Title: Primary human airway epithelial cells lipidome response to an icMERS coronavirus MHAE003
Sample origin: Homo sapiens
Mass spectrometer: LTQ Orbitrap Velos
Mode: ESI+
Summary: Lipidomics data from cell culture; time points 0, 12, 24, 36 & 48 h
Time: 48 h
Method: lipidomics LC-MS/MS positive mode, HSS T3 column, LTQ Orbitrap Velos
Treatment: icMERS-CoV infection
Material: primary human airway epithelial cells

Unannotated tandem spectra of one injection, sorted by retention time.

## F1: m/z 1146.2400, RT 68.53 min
487.5630 0.03
529.6561 0.04
538.9187 0.06
540.6223 0.04
542.8518 0.04
552.7612 0.47
553.7700 0.03
554.8936 0.05
558.6514 0.06
559.6749 0.15
561.6540 0.16
566.8290 0.07
568.2314 0.03
569.6754 0.02
571.9496 0.03
580.0649 0.03
580.9578 0.05
584.7785 0.03
585.7137 0.14
592.9604 0.02
593.9258 0.06
594.8710 1.00
595.7542 0.02
608.8970 0.05
613.5234 0.06
622.9526 0.08
726.7330 0.03
906.0493 0.03
960.2776 0.02
1004.4431 0.02
1068.1708 0.02
1086.3359 0.06
1110.3123 0.02
1114.2356 0.50
1128.4094 0.12
1129.2426 0.04

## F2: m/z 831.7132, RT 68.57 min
184.1514 0.15
519.7719 0.04
523.8602 0.04
534.7510 0.04
546.7619 0.05
547.8568 0.07
549.7795 0.04
559.7534 0.03
561.9105 0.05
575.7769 0.09
576.6974 0.04
578.6089 0.03
579.6996 0.03
590.8790 0.04
601.9392 0.04
644.1255 0.05
646.9729 0.03
676.6866 0.04
690.0256 0.04
690.8796 0.16
710.5912 0.03
719.1814 0.03
768.9832 0.05
771.9001 0.11
772.9899 0.06
774.0378 0.08
775.3390 0.11
776.0171 0.16
796.0798 0.10
800.0999 0.12
801.5312 0.05
802.2312 0.03
803.1361 0.05
813.1639 0.35
814.0629 1.00
815.0111 0.21

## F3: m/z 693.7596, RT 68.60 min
175.2250 0.03
217.2031 0.03
231.2492 0.23
273.2785 0.25
365.7473 0.04
370.4532 0.03
424.5078 0.08
521.7452 0.03
550.9886 0.03
551.8976 0.03
552.8441 0.05
576.8982 0.05
592.8672 0.10
593.8423 0.03
595.0583 0.04
623.7971 0.06
630.9625 0.04
633.5410 0.08
634.8243 0.08
635.8095 0.11
636.9900 0.05
637.8283 0.05
645.8101 0.03
647.9944 0.06
649.9641 0.04
657.9500 0.06
658.9997 0.08
660.0207 0.04
661.9159 0.03
663.0726 0.03
663.9117 0.04
665.0626 0.03
665.9557 0.04
674.9879 0.42
675.9370 1.00
676.8624 0.30

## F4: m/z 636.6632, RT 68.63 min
95.0856 0.03
97.1014 0.03
111.1170 0.03
267.2686 0.04
281.2841 0.03
282.3148 0.05
284.3321 0.02
296.2944 0.05
296.3311 0.09
298.3105 0.42
300.3260 0.07
310.3126 0.02
312.2905 0.03
312.3253 0.03
314.3417 0.29
323.3312 0.03
326.3434 0.02
337.3459 0.03
338.3776 0.04
340.3920 0.02
352.3924 0.06
354.3730 0.39
356.3879 0.06
366.3761 0.02
367.3574 0.02
368.3858 0.03
370.4046 0.29
576.6447 0.40
590.6033 0.02
590.6826 0.02
594.6541 0.06
607.6604 0.04
608.6696 0.92
618.6546 1.00

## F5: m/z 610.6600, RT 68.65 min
149.0447 0.04
171.1132 0.05
221.0846 0.10
239.0957 0.05
282.3157 0.14
283.3194 0.12
285.0096 0.10
296.3313 0.29
297.3344 0.28
299.0620 0.06
300.3261 1.00
301.3294 0.99
302.3327 0.16
310.3483 0.05
326.3042 0.04
328.3573 0.05
338.3784 0.06
339.3816 0.07
352.3940 0.10
353.3972 0.20
354.3690 0.06
355.0702 0.32
356.3890 0.30
357.3919 0.54
358.3947 0.12
591.6633 0.21
592.6776 0.07

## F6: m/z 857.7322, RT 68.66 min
95.0857 0.05
97.1009 0.02
109.1012 0.04
111.1172 0.02
123.1171 0.04
125.0002 0.03
184.0732 1.00
185.0769 0.03
209.0780 0.02
555.3950 0.14
611.4592 0.16
667.5178 0.03
689.5060 0.18
745.5685 0.44
801.6294 0.50
839.8712 0.03

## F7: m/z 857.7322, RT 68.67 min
184.1371 0.05
601.7910 0.03
611.6673 0.05
667.7992 0.05
716.9176 0.03
745.7201 0.15
784.0887 0.02
797.9722 0.08
798.9323 0.03
800.0365 0.03
801.8459 1.00
812.0320 0.03
822.0684 0.04
839.1587 0.14
840.0874 0.44
841.1489 0.06

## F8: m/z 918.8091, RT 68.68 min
577.7213 0.68
578.8936 0.03
591.7094 0.05
593.7021 0.02
599.8079 0.04
603.7153 0.10
604.8090 0.02
605.7292 0.04
617.7211 0.10
618.7866 0.05
619.7269 0.86
620.6781 0.03
631.8306 0.02
645.7606 0.50
647.7356 0.04
818.0417 0.16
858.1880 0.03
859.0725 0.05
859.8906 0.05
860.9995 0.05
863.1108 0.03
884.0149 0.06
900.2701 0.13
901.3372 0.33
902.0704 1.00

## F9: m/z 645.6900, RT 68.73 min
151.1803 0.04
165.1529 0.03
193.1901 0.03
307.3438 0.04
365.4008 0.03
435.6566 0.06
449.6755 0.03
491.6524 0.03
505.8480 0.03
519.7188 0.06
529.6008 0.02
533.8083 0.05
543.7980 0.02
547.8251 0.03
557.6735 0.03
561.7139 0.07
569.8751 0.03
571.7906 0.05
575.8747 0.02
585.8774 0.04
586.8408 0.02
587.7355 0.12
588.7896 0.03
589.7801 0.06
599.6575 0.04
601.9055 0.03
603.8241 0.08
609.8356 0.07
613.8517 0.05
615.8210 0.02
627.0067 0.16
627.8656 1.00
628.8404 0.09

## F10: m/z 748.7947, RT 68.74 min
184.1233 0.12
424.5182 0.03
491.7878 0.02
492.7180 0.04
510.7630 0.02
518.7379 0.03
519.6772 0.03
553.9490 0.03
554.8373 0.07
590.9541 0.02
605.0161 0.02
607.7714 0.11
618.8962 0.04
646.8812 0.02
672.9790 0.02
685.9323 0.03
689.0564 0.07
689.9440 0.02
691.0449 0.20
692.9299 0.11
702.7339 0.04
703.8018 0.03
704.9481 0.03
705.7355 0.07
706.8212 0.03
712.9948 0.06
713.8807 0.04
717.0428 0.03
730.1450 0.16
730.9839 1.00
731.9478 0.27

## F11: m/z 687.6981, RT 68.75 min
319.3530 0.08
477.6962 0.02
491.6914 0.02
506.7677 0.03
517.7726 0.08
532.7194 0.02
533.7646 0.07
534.7670 0.02
547.7992 0.02
561.8890 0.02
572.8927 0.02
576.7914 0.02
589.9694 0.02
590.7939 0.06
603.8232 0.02
627.8571 0.03
628.8871 0.06
629.8607 0.05
630.8441 0.06
631.8152 0.03
632.7813 0.03
642.9100 0.02
645.9866 0.02
646.9873 0.02
651.9019 0.03
652.9664 0.03
658.9461 0.09
669.9510 0.29
670.9214 1.00
671.8463 0.05

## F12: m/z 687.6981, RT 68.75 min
319.3880 0.11
430.2494 0.02
431.4688 0.05
432.2780 0.04
459.6604 0.02
477.7119 0.06
491.6878 0.06
505.7955 0.06
519.7363 0.08
533.7330 0.06
547.8131 0.06
553.8730 0.02
554.8350 0.08
555.8292 0.13
556.9202 0.05
561.7935 0.08
571.8029 0.06
575.8010 0.05
585.8070 0.06
589.8010 0.04
603.8489 0.08
611.8362 0.04
613.8394 0.03
617.9033 0.05
627.8682 0.14
628.9286 0.02
629.8156 0.12
631.8405 0.07
641.9796 0.03
643.9908 0.02
645.9580 0.03
651.8957 0.13
655.9680 0.04
668.9406 0.15
669.9208 1.00
670.8654 0.06

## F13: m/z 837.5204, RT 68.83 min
340.1641 0.10
347.4244 0.04
445.6872 0.59
462.8700 0.09
463.6807 1.00
777.9070 0.03
778.8761 0.06
781.0031 0.14
781.9452 0.09
819.4170 0.06
820.1501 0.13
820.7955 0.14

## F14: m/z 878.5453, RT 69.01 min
339.3215 0.04
561.6071 0.04
578.7854 0.10
579.7262 0.06
594.8110 0.04
595.6852 0.05
596.6936 0.05
597.8479 0.14
598.7010 0.07
603.7977 0.09
604.7343 0.21
605.7872 0.05
606.8832 0.06
607.9664 0.08
611.6983 0.04
624.6359 0.05
673.9172 0.04
689.8972 0.05
760.8043 0.04
773.9734 0.04
791.8856 0.04
802.1312 0.04
803.1550 0.07
818.8423 0.16
820.0686 0.11
821.0175 0.13
822.0875 0.16
823.1002 0.09
843.0071 0.09
844.0177 0.08
845.0323 0.06
847.0840 0.05
860.1455 0.73
861.0454 1.00
862.0569 0.12
869.4321 0.05

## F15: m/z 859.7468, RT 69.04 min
184.1990 0.07
283.3123 0.05
521.6714 0.05
577.7496 0.06
590.8572 0.06
591.7660 0.04
603.8073 0.07
604.7936 0.04
605.7336 0.09
631.7812 0.08
674.8320 0.13
718.9054 0.09
730.0701 0.06
768.0981 0.05
772.0514 0.06
782.0880 0.04
785.0188 0.08
786.0844 0.11
799.3274 0.09
800.0862 0.33
801.0123 0.20
802.0171 0.37
803.1124 0.15
803.9419 0.21
812.1908 0.04
813.2822 0.04
814.2382 0.06
816.1046 0.04
824.1006 0.10
825.2192 0.05
828.1844 0.08
830.1527 0.07
832.2188 0.06
841.0782 0.53
842.0995 1.00
843.0616 0.27

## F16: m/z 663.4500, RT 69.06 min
551.5511 0.16
607.5667 1.00
608.2239 0.04
634.8537 0.02
644.9187 0.18
645.9088 0.13

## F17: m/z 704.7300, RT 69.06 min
184.1044 0.06
207.2495 0.02
534.8582 0.03
562.8754 0.03
563.6860 0.03
579.5898 0.02
591.8765 0.03
627.9439 0.02
631.8688 0.02
644.8105 0.05
645.9996 0.02
646.9064 0.07
647.9618 0.04
648.8740 0.09
651.9380 0.02
659.0008 0.02
660.8244 0.02
662.9738 0.02
669.0752 0.09
669.9186 0.04
675.0290 0.02
677.0967 0.04
685.8997 0.11
686.9293 1.00
687.8995 0.60

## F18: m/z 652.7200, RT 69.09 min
95.0858 0.05
97.1014 0.03
109.1007 0.04
123.1168 0.02
130.0863 0.02
267.2675 0.06
268.2719 0.07
269.2754 0.02
282.3114 0.03
295.2994 0.59
296.3028 1.00
297.3059 0.40
300.3286 0.02
323.3307 0.53
324.3343 0.96
325.3373 0.46
328.3578 0.06
329.3619 0.04
351.3648 0.03
352.3674 0.06
353.3694 0.04
356.3883 0.05
357.3908 0.05
358.3951 0.02
634.6815 0.07

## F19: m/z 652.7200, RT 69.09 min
298.3099 0.05
328.4017 0.36
340.6881 0.04
492.7252 0.08
526.6009 0.09
562.9409 0.03
564.7770 0.10
567.8789 0.04
571.9828 0.03
589.9788 0.05
592.7411 0.03
594.7365 0.05
595.8295 0.03
596.8713 0.09
606.8389 0.22
607.8729 0.06
610.8118 0.03
616.8270 0.10
618.8445 0.03
620.9526 0.03
622.9240 0.04
624.9476 0.03
633.8533 0.25
634.8602 1.00
635.6376 0.11

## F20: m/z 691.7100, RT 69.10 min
142.1050 0.05
229.2270 0.02
320.3103 0.04
383.4069 0.06
424.6516 0.03
549.9443 0.02
550.7565 0.38
551.5797 0.03
577.8619 0.03
578.8697 0.09
603.9496 0.03
604.9221 0.02
618.9449 0.02
631.0587 0.04
631.9017 0.08
632.9741 0.03
633.7801 0.06
635.7816 0.34
644.9929 0.04
645.9828 0.03
646.9030 0.04
647.9575 0.03
648.8592 0.05
649.8796 0.05
654.9649 0.05
655.8923 0.13
656.8537 0.02
660.9882 0.03
662.9785 0.07
663.9192 0.09
672.8770 0.40
673.9073 1.00
674.9340 0.19

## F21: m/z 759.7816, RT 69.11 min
184.2053 0.16
185.1333 0.03
209.2550 0.02
281.2517 0.04
293.3408 0.03
364.4389 0.04
429.4067 0.03
435.7390 0.03
475.5485 0.02
503.5956 0.05
504.3724 0.07
505.3578 0.03
517.5677 0.03
531.6898 0.05
545.7674 0.02
573.8777 0.02
615.7734 0.03
618.8490 0.04
642.8868 0.03
645.8232 0.03
683.8665 0.02
686.0100 0.03
699.9663 0.06
701.2125 0.02
701.9763 0.04
702.9125 0.04
703.8551 0.26
711.9756 0.03
712.9629 0.07
713.9694 0.13
723.9260 0.10
727.9519 0.07
730.0500 0.02
741.0966 0.09
741.9690 1.00
743.0099 0.09

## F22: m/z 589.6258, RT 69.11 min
123.1240 0.03
137.1479 0.04
151.1637 0.07
153.1766 0.02
179.2250 0.04
295.3633 0.05
365.4025 0.07
393.6785 0.08
435.6603 0.10
445.6871 0.04
459.7654 0.03
477.6830 0.09
487.7364 0.03
491.6909 0.08
505.7348 0.11
515.7046 0.03
519.7963 0.09
529.7242 0.03
531.6732 0.05
533.5688 0.10
543.7628 0.04
547.7939 0.03
553.7986 0.06
570.8093 0.04
571.7897 1.00
572.7415 0.10

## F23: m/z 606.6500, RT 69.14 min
285.0457 0.91
341.2708 1.00
588.9006 0.90
589.9999 0.17

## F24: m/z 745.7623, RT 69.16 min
184.1571 0.03
475.4706 0.04
561.8492 0.02
603.6832 0.04
604.7540 0.33
643.9680 0.02
645.9064 0.02
657.9675 0.02
669.9363 0.03
671.9417 0.04
685.8457 0.07
686.9363 0.03
687.8838 0.10
689.8312 1.00
690.5513 0.04
699.5801 0.03
702.1173 0.03
704.0931 0.04
709.8528 0.11
713.9784 0.05
715.8558 0.07
727.0353 0.14
727.9435 1.00
728.9381 0.08

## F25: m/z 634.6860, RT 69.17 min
366.6770 0.10
536.8414 0.18
606.8812 0.47
616.0198 0.12
616.8970 1.00
617.8281 0.40

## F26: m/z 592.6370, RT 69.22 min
534.5663 0.09
573.7737 0.13
574.8158 1.00
575.7727 0.15

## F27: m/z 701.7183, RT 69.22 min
179.2145 0.02
267.3326 0.05
281.3331 0.05
337.3645 0.06
379.4174 0.07
477.6924 0.06
519.6967 0.05
533.7386 0.06
547.7319 0.04
557.7063 0.02
561.8192 0.06
571.8712 0.02
575.8617 0.05
583.8371 0.03
585.8814 0.03
589.8169 0.05
603.9156 0.04
613.8613 0.03
617.9058 0.06
625.8168 0.03
627.8731 0.04
631.9427 0.05
641.8896 0.04
643.0025 0.03
643.8528 0.10
645.8580 0.09
655.9539 0.06
659.9576 0.03
665.9109 0.12
669.8949 0.02
682.9751 0.13
683.9410 1.00
684.8530 0.05

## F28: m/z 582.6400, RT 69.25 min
324.6781 0.08
325.6633 0.10
352.6885 0.04
353.6953 0.06
564.0181 1.00
565.1118 0.05

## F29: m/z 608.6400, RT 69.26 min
284.3480 0.17
370.4463 0.57
520.7720 0.06
547.7887 0.10
552.4154 0.09
589.8828 0.23
590.8677 0.63
591.7654 1.00

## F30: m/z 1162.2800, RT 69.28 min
580.6391 0.49
581.6418 1.00
582.6454 0.48

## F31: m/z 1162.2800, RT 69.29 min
580.8759 0.51
581.8462 1.00
582.8179 0.49
583.5078 0.02

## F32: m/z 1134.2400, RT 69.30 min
296.3311 0.04
297.3362 0.03
552.6071 0.53
553.6106 1.00
554.6136 0.45
580.6385 0.49
581.6418 0.98
582.6453 0.54

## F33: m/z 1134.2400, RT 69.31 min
552.8649 0.46
553.8423 0.88
554.8019 0.43
555.4765 0.03
580.9007 0.49
581.8875 1.00
582.8638 0.55

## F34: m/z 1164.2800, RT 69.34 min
564.6336 0.02
580.6393 0.16
581.6417 0.63
582.6447 1.00
583.6486 0.69
584.6503 0.15

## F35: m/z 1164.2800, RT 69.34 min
580.8881 0.18
581.9003 0.68
582.8613 1.00
583.8521 0.71
584.8407 0.18

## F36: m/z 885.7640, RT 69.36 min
538.6746 0.03
547.7506 0.02
551.8073 0.03
552.6829 0.03
561.8702 0.03
562.9519 0.02
566.8007 0.05
575.6732 0.02
603.7614 0.04
629.8927 0.04
632.8950 0.02
669.9581 0.02
697.9794 0.03
714.0188 0.03
754.0487 0.03
770.2375 0.03
786.1508 0.03
814.1541 0.02
826.0469 0.11
827.1067 0.06
828.0403 0.09
828.9603 0.03
829.9841 0.08
840.1085 0.04
850.1084 0.10
851.1277 0.03
854.2173 0.03
867.1213 0.24
868.1217 1.00
869.1420 0.08

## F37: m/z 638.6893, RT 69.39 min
95.0854 0.26
117.9760 0.22
120.0063 0.20
148.0600 0.22
184.0218 0.22
189.1726 0.19
200.2034 0.21
209.8196 0.26
213.7990 0.24
221.9856 0.29
259.2059 0.49
267.2679 0.19
275.9826 0.27
282.3163 0.48
296.3306 0.94
298.3093 0.74
300.3243 0.49
312.7619 0.24
316.3253 0.41
322.7586 0.22
328.3598 0.67
329.3607 0.76
352.3936 1.00
356.3877 0.96
357.3923 0.68
363.9549 0.25
518.5414 0.21
590.6619 0.47
619.2358 0.24

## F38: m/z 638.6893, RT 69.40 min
316.3800 0.41
328.3890 0.11
340.1622 0.07
370.4474 0.13
410.4690 0.06
508.8926 0.05
565.8806 0.05
566.7266 0.04
577.9513 0.12
578.7950 0.10
580.2888 0.05
582.5784 0.09
585.7464 0.04
592.8389 0.09
602.8896 0.04
604.8192 0.09
619.9339 0.14
620.8129 1.00
621.8506 0.33

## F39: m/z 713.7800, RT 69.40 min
132.1384 0.20
133.1417 0.07
580.6389 0.06
581.6422 0.48
582.6458 1.00

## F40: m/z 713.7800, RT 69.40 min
580.9167 0.17
581.9071 1.00
582.8738 0.80
583.8938 0.02
695.9694 0.02
